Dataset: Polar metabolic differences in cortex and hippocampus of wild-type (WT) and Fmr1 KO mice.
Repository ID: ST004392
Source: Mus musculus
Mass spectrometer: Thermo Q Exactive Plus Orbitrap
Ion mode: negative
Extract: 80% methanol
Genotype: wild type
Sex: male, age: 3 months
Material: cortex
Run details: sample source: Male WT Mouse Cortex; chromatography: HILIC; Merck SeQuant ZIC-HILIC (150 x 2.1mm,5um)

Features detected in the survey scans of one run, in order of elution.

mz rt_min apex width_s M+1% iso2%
535.586 10.32 1.9e5 24 - -
623.083 10.32 4.2e4 20 45 -
213.143 10.32 3.2e4 12 - -
616.263 10.32 6.6e4 29 - -
548.044 10.32 5.5e4 16 - -
151.037 10.34 2.5e5 20 - -
195.991 10.34 7.1e4 17 - -
108.037 10.34 4.9e4 14 - -
500.083 10.34 4.9e4 14 - -
137.060 10.34 4.5e4 35 - -
152.001 10.34 4.4e4 19 - -
121.518 10.34 4.4e4 9 - -
181.023 10.34 4.3e4 13 - -
150.041 10.34 4.2e4 16 - -
166.065 10.34 3.4e4 32 - -
117.055 10.34 3.2e4 25 - -
200.056 10.37 9.3e4 24 - -
630.279 10.37 7.5e4 25 - -
244.046 10.37 5.7e4 19 - -
110.999 10.37 4.5e4 64 - -
511.106 10.37 3.6e4 16 - -
94.029 10.37 3.1e4 6 - -
302.011 10.37 3.1e4 12 - -
381.061 10.37 3.3e4 26 - -
536.586 10.37 3.3e4 16 - -
644.063 10.37 3.0e4 17 - -
96.008 10.39 2.7e5 4 - -
130.032 10.39 2.6e5 22 - -
622.081 10.39 1.5e5 15 - -
123.055 10.39 4.2e4 16 - -
507.141 10.39 4.2e4 20 - -
147.048 10.39 3.2e4 9 - -
569.239 10.40 9.7e4 26 30 -
318.094 10.40 4.1e4 27 - -
629.157 10.40 3.0e4 12 - -
121.028 10.42 3.0e5 10 - -
325.065 10.42 1.3e5 17 - -
356.387 10.42 9.6e4 14 39 -
459.066 10.42 7.4e4 16 - -
565.119 10.42 7.3e4 23 - -
155.045 10.42 6.1e4 30 - -
154.974 10.42 3.8e4 19 - -
157.050 10.42 3.6e4 13 - -
688.124 10.42 4.0e4 14 - -
259.094 10.44 3.8e4 20 - -
402.011 10.45 1.6e5 20 12 -
370.979 10.45 1.4e5 20 - -
423.043 10.45 6.0e4 19 - -
260.026 10.46 2.8e5 36 - -
80.964 10.46 6.5e4 4 - -
513.022 10.46 6.1e4 16 - -
536.086 10.46 5.6e4 27 - -
371.538 10.46 4.7e4 19 36 -
585.096 10.47 3.4e4 10 - -
545.103 10.49 2.1e5 13 23 6
109.039 10.49 1.8e5 6 - -
132.056 10.49 1.5e5 4 - -
83.024 10.49 1.3e5 4 - -
261.008 10.49 1.0e5 26 - -
91.029 10.49 8.3e4 4 - -
148.051 10.49 8.0e4 4 - -
108.019 10.49 6.5e4 12 - -
81.044 10.49 6.3e4 10 - -
120.056 10.49 6.1e4 7 - -
82.040 10.49 5.2e4 7 - -
110.035 10.49 5.0e4 7 - -
154.061 10.49 3.6e4 28 - -
254.991 10.49 1.5e5 33 - -
475.061 10.49 6.5e4 15 - -
276.092 10.49 5.9e4 17 - -
115.075 10.51 2.4e5 4 - -
445.015 10.51 2.4e5 22 - -
519.052 10.51 2.3e5 24 - -
378.981 10.54 7.2e4 25 - -
501.042 10.54 6.2e4 12 - -
288.959 10.54 3.7e4 25 - -
366.937 10.54 4.1e4 19 - -
129.091 10.56 1.8e5 90 - -
665.069 10.56 1.4e5 23 25 -
416.966 10.56 8.4e4 22 - -
332.031 10.56 7.3e4 20 - -
549.098 10.56 5.4e4 10 - -
340.940 10.56 3.9e4 22 - -
744.085 10.56 3.4e4 22 - -
402.081 10.57 3.3e4 18 - -
272.061 10.59 6.7e4 16 - -
198.917 10.59 4.5e4 35 - -
311.056 10.59 4.4e4 44 - -
199.133 10.59 3.7e4 130 - -
186.114 10.59 3.0e4 44 - -
471.066 10.61 2.9e5 13 16 -
243.062 10.61 8.5e4 16 - -
314.880 10.61 5.8e4 19 - -
118.950 10.61 5.5e4 42 - -
132.867 10.61 4.6e4 29 - -
199.097 10.61 3.3e4 23 - -
144.110 10.61 3.0e4 48 - -
318.989 10.61 7.7e4 19 - -
304.079 10.63 1.0e5 20 - -
398.956 10.63 6.0e4 20 - -
190.035 10.63 4.7e4 16 - -
520.056 10.63 3.3e4 21 - -
214.996 10.63 3.3e4 13 - -
213.143 10.63 3.1e4 36 - -
133.991 10.66 3.1e4 42 - -
352.968 10.66 3.0e4 19 - -
414.977 10.66 5.7e4 17 16 -
450.982 10.66 3.2e4 15 - -
374.986 10.68 1.2e5 19 11 -
209.030 10.68 1.2e5 28 - -
281.004 10.68 8.4e4 23 - -
613.035 10.68 6.4e4 17 - -
148.963 10.68 6.0e4 9 - -
312.891 10.68 5.8e4 26 - -
457.051 10.68 4.8e4 10 - -
472.964 10.68 4.3e4 17 - -
338.066 10.69 4.9e4 13 - -
175.998 10.71 2.7e5 17 - -
337.000 10.71 2.4e5 17 - -
273.038 10.71 1.4e5 19 8 -
518.085 10.71 9.5e4 16 23 -
313.004 10.71 5.1e4 20 - -
341.109 10.71 4.1e4 18 - -
567.067 10.71 3.9e4 22 - -
155.107 10.71 3.0e4 30 - -
333.029 10.71 3.3e4 17 - -
115.075 10.73 2.5e5 15 7 -
111.007 10.73 2.1e5 10 - -
80.964 10.73 6.8e4 15 - -
252.924 10.73 6.3e4 31 - -
143.034 10.73 5.3e4 23 - -
149.008 10.73 4.1e4 23 - -
566.106 10.73 3.8e4 19 - -
234.913 10.74 1.2e5 28 - -
165.040 10.76 1.6e5 28 - -
187.024 10.76 7.7e4 29 - -
427.005 10.76 7.4e4 16 16 -
474.059 10.76 4.2e4 18 - -
167.978 10.76 3.5e4 23 - -
352.021 10.76 3.1e4 19 - -
306.067 10.78 9.7e4 18 - -
634.131 10.78 7.5e4 20 - -
505.062 10.78 6.6e4 16 18 -
334.958 10.78 5.2e4 13 - -
218.012 10.78 4.3e4 16 - -
731.104 10.78 3.9e4 13 - -
99.044 10.78 3.5e4 25 - -
611.093 10.78 3.5e4 19 - -
228.051 10.78 3.0e4 12 - -
156.935 10.80 1.2e5 18 - -
304.061 10.80 4.7e4 16 - -
649.100 10.80 4.4e4 20 31 -
709.121 10.80 4.0e4 20 - -
226.942 10.83 2.8e5 46 - -
322.930 10.83 1.7e5 16 - -
272.089 10.83 1.0e5 20 - -
168.980 10.83 8.0e4 18 - -
338.005 10.83 4.7e4 24 - -
246.062 10.83 3.7e4 19 - -
667.065 10.83 1.4e5 22 33 50
687.107 10.83 6.8e4 22 27 -
655.110 10.83 6.1e4 16 24 -
400.907 10.83 3.2e4 16 - -
614.144 10.85 1.3e5 16 - -
306.568 10.85 3.4e4 15 - -
635.125 10.85 3.0e4 22 - -
329.028 10.86 4.9e4 13 - -
305.570 10.88 2.9e5 18 - -
206.030 10.88 4.6e4 16 - -
204.998 10.88 4.1e4 23 - -
308.978 10.88 3.6e4 25 - -
420.092 10.88 3.0e4 16 - -
229.046 10.90 2.2e5 29 10 -
325.071 10.90 2.0e5 17 12 -
259.013 10.90 7.0e4 20 - -
306.006 10.90 7.0e4 19 - -
293.534 10.90 4.7e4 15 - -
328.044 10.90 3.1e4 19 - -
302.065 10.91 3.3e4 20 - -
143.107 10.93 2.5e5 15 - -
129.018 10.93 2.2e5 9 - -
112.011 10.93 1.1e5 6 - -
113.034 10.93 4.2e4 41 - -
211.001 10.93 3.0e4 18 - -
247.057 10.95 2.9e5 25 - -
164.954 10.95 3.0e4 6 - -
276.021 10.98 3.6e4 16 - -
86.023 10.98 3.1e4 20 - -
121.040 11.00 2.0e5 26 - -
132.056 11.00 1.8e5 6 - -
109.040 11.00 1.5e5 9 - -
130.040 11.00 9.9e4 4 - -
120.056 11.00 8.9e4 7 - -
83.024 11.00 8.1e4 9 - -
136.051 11.00 8.1e4 4 - -
157.051 11.00 7.9e4 4 - -
91.029 11.00 7.5e4 7 - -
163.062 11.00 7.4e4 6 - -
134.035 11.00 6.9e4 6 - -
105.045 11.00 5.3e4 7 - -
324.919 11.00 5.1e4 24 - -
93.008 11.00 4.9e4 6 - -
202.072 11.00 3.7e4 7 - -
150.066 11.00 3.4e4 6 - -
88.987 11.02 7.0e4 22 - -
561.978 11.03 8.4e4 18 14 -
85.028 11.05 3.1e5 6 - -
372.971 11.05 1.9e5 29 19 -
138.970 11.05 1.8e5 9 - -
293.997 11.05 1.0e5 26 - -
463.986 11.05 8.0e4 17 - -
371.974 11.05 4.7e4 26 - -
194.936 11.05 3.9e4 26 - -
121.028 11.07 2.9e5 39 - -
191.010 11.07 2.0e5 12 - -
464.000 11.07 1.5e5 19 - -
191.007 11.07 1.0e5 23 - -
174.936 11.07 9.8e4 23 - -
180.521 11.07 5.4e4 19 - -
191.046 11.07 4.7e4 7 - -
237.099 11.07 3.2e4 15 - -
504.930 11.07 3.0e4 18 - -
482.962 11.08 2.0e5 17 - -
519.995 11.10 5.9e4 19 - -
885.042 11.10 3.6e4 13 - -
357.998 11.10 3.9e4 20 - -
191.047 11.12 5.4e4 7 - -
155.107 11.12 3.0e4 41 - -
539.984 11.13 3.7e4 13 - -
114.018 11.15 2.5e5 6 - -
147.029 11.15 2.5e5 23 - -
107.035 11.15 2.5e5 7 - -
112.011 11.15 2.5e5 25 - -
140.011 11.15 1.7e5 6 - -
303.084 11.15 1.0e5 3 - -
79.956 11.15 7.8e4 22 - -
112.039 11.15 7.6e4 6 - -
118.040 11.15 6.5e4 4 - -
136.051 11.15 5.9e4 7 - -
404.044 11.15 5.6e4 20 - -
105.045 11.15 4.5e4 7 - -
127.050 11.15 4.1e4 19 - -
111.012 11.15 3.2e4 16 - -
285.073 11.15 9.4e4 3 - -
606.075 11.15 5.7e4 4 - -
323.029 11.15 4.7e4 3 - -
347.040 11.15 3.8e4 3 - -
273.038 11.15 3.2e4 3 - -
131.034 11.17 8.3e4 16 - -
212.989 11.19 1.2e5 16 - -
621.038 11.19 3.9e4 24 - -
216.919 11.19 3.8e4 15 - -
138.019 11.19 3.7e4 119 - -
436.956 11.19 3.2e4 16 - -
126.988 11.22 6.3e4 16 - -
194.927 11.22 6.2e4 16 - -
217.016 11.22 4.4e4 22 - -
130.997 11.22 4.4e4 29 - -
216.909 11.22 4.2e4 12 - -
213.001 11.22 4.0e4 20 - -
130.022 11.22 4.0e4 20 - -
194.027 11.22 3.3e4 22 - -
121.028 11.24 2.7e5 42 - -
90.970 11.24 2.4e5 105 - -
358.055 11.24 1.8e5 26 13 3
118.941 11.24 8.1e4 17 - -
98.955 11.24 6.1e4 28 - -
310.969 11.24 3.9e4 10 - -
103.039 11.24 3.3e4 60 - -
140.965 11.24 3.3e4 17 - -
115.075 11.27 2.8e5 47 - -
625.187 11.27 9.7e4 16 - -
432.971 11.27 9.0e4 20 - -
154.998 11.27 5.0e4 25 - -
128.071 11.27 4.7e4 20 - -
135.044 11.27 3.3e4 35 - -
220.178 11.27 3.5e4 16 - -
638.031 11.29 3.7e4 25 17 -
143.107 11.32 2.5e5 96 - -
125.023 11.32 3.8e4 13 - -
560.034 11.32 3.6e4 16 - -
206.163 11.32 3.6e4 28 - -
481.978 11.34 3.8e4 17 - -
187.144 11.34 3.8e4 17 - -
368.999 11.36 1.7e5 21 - -
301.531 11.36 7.4e4 14 26 -
187.024 11.36 6.8e4 17 - -
110.035 11.36 5.0e4 9 - -
931.874 11.36 5.0e4 6 - -
310.902 11.36 4.1e4 15 - -
525.020 11.39 2.2e5 17 13 4
484.049 11.39 1.7e5 16 15 3
208.534 11.39 4.3e4 15 - -
157.013 11.39 3.7e4 13 - -
262.006 11.39 3.2e4 13 - -
145.051 11.41 1.8e5 7 - -
131.035 11.41 1.7e5 6 - -
91.029 11.41 1.2e5 7 - -
157.051 11.41 1.2e5 9 - -
130.040 11.41 1.1e5 6 - -
118.040 11.41 1.0e5 7 - -
292.892 11.41 7.7e4 19 - -
175.062 11.41 7.1e4 7 - -
147.067 11.41 6.9e4 6 - -
107.043 11.41 5.9e4 12 - -
81.044 11.41 5.0e4 9 - -
95.024 11.41 4.8e4 19 - -
606.076 11.41 4.1e4 20 18 -
119.024 11.41 4.0e4 6 - -
125.034 11.41 3.6e4 12 - -
137.035 11.41 3.3e4 19 - -
190.994 11.41 3.0e4 6 - -
399.010 11.44 5.7e4 21 11 -
626.053 11.44 4.5e4 17 - -
432.126 11.46 8.8e4 20 - -
282.029 11.46 7.4e4 15 - -
986.752 11.46 4.0e4 6 - -
922.611 11.49 9.6e4 6 - -
166.065 11.49 3.7e4 50 - -
922.444 11.51 1.4e5 9 - -
962.679 11.51 7.0e4 6 - -
922.527 11.51 6.8e4 6 - -
164.115 11.51 3.0e4 10 - -
922.486 11.53 9.7e4 6 - -
885.506 11.53 9.3e4 7 - -
133.051 11.53 6.4e4 10 - -
922.693 11.56 1.0e5 6 - -
186.078 11.56 5.8e4 4 - -
216.135 11.56 4.9e4 20 - -
158.943 11.56 3.1e4 20 - -
885.626 11.58 6.5e4 6 - -
115.075 11.61 2.6e5 38 - -
922.653 11.63 8.1e4 7 - -
131.081 11.63 7.2e4 20 - -
91.028 11.63 6.5e4 7 - -
436.967 11.63 5.0e4 19 - -
307.080 11.65 1.2e5 116 - -
480.931 11.65 6.2e4 19 - -
272.089 11.65 5.4e4 35 - -
376.100 11.65 3.7e4 16 - -
259.022 11.68 2.7e5 20 9 2
416.966 11.68 1.1e5 17 - -
678.985 11.68 1.0e5 12 17 5
376.945 11.68 5.4e4 19 - -
438.948 11.68 3.8e4 17 10 -
131.035 11.70 1.1e5 4 - -
236.902 11.70 4.5e4 33 - -
191.028 11.70 4.2e4 17 - -
496.933 11.70 3.4e4 19 - -
478.922 11.71 3.5e4 23 - -
464.098 11.73 9.2e4 13 20 -
382.953 11.73 7.6e4 17 - -
398.956 11.73 4.2e4 19 - -
700.967 11.73 3.4e4 9 - -
660.975 11.73 3.1e4 13 - -
91.029 11.75 1.1e5 6 - -
458.949 11.75 7.7e4 22 - -
404.131 11.78 2.5e5 16 18 4
312.891 11.78 6.7e4 36 - -
191.026 11.78 3.5e4 17 - -
145.051 11.80 2.8e5 10 - -
174.946 11.80 2.2e5 64 - -
131.035 11.80 1.8e5 4 - -
234.913 11.80 1.5e5 42 - -
74.023 11.80 7.7e4 271 - -
342.960 11.80 6.8e4 16 - -
241.012 11.80 6.2e4 18 - -
418.955 11.80 6.1e4 26 - -
254.913 11.80 5.3e4 48 - -
146.071 11.80 4.6e4 10 - -
114.018 11.80 4.0e4 26 - -
191.010 11.80 3.7e4 15 - -
338.049 11.82 1.0e5 26 - -
159.113 11.82 9.1e4 22 - -
159.984 11.82 4.7e4 17 - -
190.073 11.82 3.5e4 6 - -
390.116 11.85 1.0e5 17 - -
96.959 11.90 1.9e5 15 - -
252.924 11.90 1.1e5 38 - -
304.061 11.90 1.0e5 19 - -
121.040 11.92 2.9e5 135 - -
83.024 11.92 2.8e5 6 - -
148.051 11.92 2.3e5 6 - -
122.035 11.92 2.2e5 7 - -
91.029 11.92 2.1e5 7 - -
163.062 11.92 2.1e5 6 - -
136.051 11.92 2.0e5 6 - -
131.035 11.92 2.0e5 7 - -
121.051 11.92 1.8e5 7 - -
134.035 11.92 1.8e5 6 - -
130.040 11.92 1.7e5 7 - -
120.056 11.92 1.7e5 7 - -
157.051 11.92 1.7e5 7 - -
118.040 11.92 1.6e5 7 - -
171.067 11.92 1.5e5 7 - -
175.062 11.92 1.4e5 6 - -
134.046 11.92 1.4e5 157 - -
133.051 11.92 1.4e5 7 - -
186.078 11.92 1.3e5 6 - -
92.024 11.92 1.3e5 6 - -
